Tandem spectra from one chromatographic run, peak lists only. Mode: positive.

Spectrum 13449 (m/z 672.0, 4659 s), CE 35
peak 255.2 / 134
peak 279.2 / 215
peak 303.2 / 149
peak 305.2 / 131
peak 347.4 / 142
peak 366.4 / 176
peak 367.3 / 213
peak 409.1 / 178
peak 423.3 / 197
peak 425.3 / 327
peak 467.1 / 311
peak 472.3 / 216
peak 479.2 / 167
peak 491.3 / 234
peak 500.0 / 142
peak 522.6 / 198
peak 540.5 / 158
peak 567.4 / 446
peak 583.5 / 218
peak 585.3 / 135
peak 613.6 / 141
peak 626.3 / 147
peak 627.9 / 218
peak 631.2 / 202
peak 635.4 / 182
peak 641.5 / 170
peak 653.4 / 1000
peak 654.2 / 190

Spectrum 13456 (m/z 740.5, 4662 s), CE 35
peak 599.5 / 1000

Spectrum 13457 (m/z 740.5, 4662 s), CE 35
peak 599.5 / 1000
peak 600.5 / 242

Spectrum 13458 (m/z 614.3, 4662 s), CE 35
peak 237.1 / 155
peak 240.4 / 140
peak 263.3 / 96
peak 269.1 / 109
peak 277.1 / 98
peak 310.1 / 88
peak 314.3 / 98
peak 333.9 / 214
peak 336.4 / 105
peak 352.4 / 87
peak 397.8 / 121
peak 411.2 / 115
peak 423.1 / 279
peak 483.3 / 108
peak 484.2 / 116
peak 492.4 / 78
peak 523.9 / 133
peak 524.7 / 127
peak 539.3 / 89
peak 541.3 / 189
peak 555.1 / 1000
peak 556.3 / 579
peak 564.2 / 183
peak 568.0 / 317
peak 572.6 / 214
peak 578.0 / 128
peak 595.9 / 564
peak 596.8 / 353

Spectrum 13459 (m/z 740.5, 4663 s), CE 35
peak 600.5 / 1000
peak 601.6 / 376

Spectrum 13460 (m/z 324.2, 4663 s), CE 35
peak 212.1 / 33
peak 268.2 / 1000

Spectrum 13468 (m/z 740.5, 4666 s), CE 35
peak 599.5 / 1000
peak 600.5 / 233

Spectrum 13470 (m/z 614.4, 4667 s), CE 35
peak 240.6 / 81
peak 267.1 / 127
peak 325.3 / 86
peak 334.3 / 72
peak 352.1 / 60
peak 358.3 / 78
peak 382.6 / 53
peak 387.3 / 79
peak 396.9 / 66
peak 436.1 / 98
peak 455.4 / 53
peak 470.4 / 81
peak 498.8 / 64
peak 524.2 / 96
peak 525.7 / 85
peak 539.2 / 93
peak 551.3 / 62
peak 555.3 / 1000
peak 556.3 / 207
peak 557.0 / 66
peak 565.2 / 63
peak 566.6 / 109
peak 568.0 / 74
peak 570.7 / 56
peak 578.4 / 123
peak 584.2 / 50
peak 595.8 / 169
peak 596.5 / 236

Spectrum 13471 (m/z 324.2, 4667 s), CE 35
peak 212.1 / 35
peak 268.1 / 1000

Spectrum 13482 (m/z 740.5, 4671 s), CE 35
peak 599.5 / 1000
peak 600.6 / 190

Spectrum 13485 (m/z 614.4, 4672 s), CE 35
peak 206.9 / 107
peak 253.2 / 167
peak 294.3 / 103
peak 296.1 / 229
peak 326.3 / 94
peak 352.5 / 110
peak 357.0 / 129
peak 364.4 / 136
peak 368.8 / 109
peak 393.5 / 224
peak 516.1 / 164
peak 524.2 / 158
peak 539.8 / 191
peak 554.2 / 116
peak 555.4 / 1000
peak 556.4 / 370
peak 568.0 / 126
peak 570.6 / 139
peak 572.4 / 306
peak 573.2 / 141
peak 579.1 / 215
peak 584.2 / 110
peak 586.9 / 154
peak 596.0 / 527
peak 597.0 / 470
peak 597.7 / 154
peak 605.8 / 224
peak 614.1 / 98

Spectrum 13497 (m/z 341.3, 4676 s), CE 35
peak 307.3 / 36
peak 325.2 / 1000

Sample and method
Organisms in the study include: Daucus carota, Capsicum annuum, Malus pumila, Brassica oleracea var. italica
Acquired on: LTQ-FT (Thermo Fisher Scientific)
This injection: organism: Malus pumila; tissue: fruit; isolate: KDRI2022_SE62_KP001
Title: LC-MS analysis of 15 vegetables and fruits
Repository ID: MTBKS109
